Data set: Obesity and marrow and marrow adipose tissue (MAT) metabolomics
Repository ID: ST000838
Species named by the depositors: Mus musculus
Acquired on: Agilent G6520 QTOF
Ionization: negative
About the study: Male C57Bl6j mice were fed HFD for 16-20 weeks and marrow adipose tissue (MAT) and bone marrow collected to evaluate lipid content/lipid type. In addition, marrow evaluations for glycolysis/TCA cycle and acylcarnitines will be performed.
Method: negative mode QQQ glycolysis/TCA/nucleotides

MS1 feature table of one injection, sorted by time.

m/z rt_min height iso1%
192.071 25.45 7.6e2 -
291.096 25.46 1.0e3 -
500.841 25.46 9.3e2 -
177.041 25.46 7.9e2 -
534.812 25.48 1.4e3 -
197.810 25.48 9.9e2 -
275.109 25.48 8.9e2 -
248.048 25.48 8.5e2 -
315.911 25.48 8.1e2 -
486.252 25.48 7.8e2 -
289.108 25.49 8.1e2 -
444.245 25.54 1.1e3 -
194.941 25.56 9.6e2 -
173.077 25.58 1.2e3 -
416.273 25.58 9.5e2 -
116.967 25.61 7.8e2 -
412.827 25.63 1.0e3 -
130.994 25.63 7.9e2 -
476.843 25.64 9.1e2 -
504.298 25.64 8.5e2 -
274.052 25.66 7.6e2 -
407.283 25.69 1.2e3 -
315.907 25.69 8.9e2 -
418.234 25.69 7.6e2 -
294.892 25.71 1.3e3 -
191.022 25.71 1.1e3 -
372.869 25.71 8.3e2 -
253.022 25.78 1.5e3 -
356.998 25.79 1.0e3 -
444.245 25.83 1.1e3 -
177.042 25.83 1.0e3 -
261.059 25.84 1.2e3 -
214.917 25.86 9.4e2 -
367.890 25.86 8.2e2 -
235.923 25.88 8.5e2 -
274.054 25.89 8.8e2 -
157.124 25.89 8.4e2 -
294.892 25.91 1.3e3 -
529.298 25.93 8.6e2 -
329.032 25.94 8.5e2 -
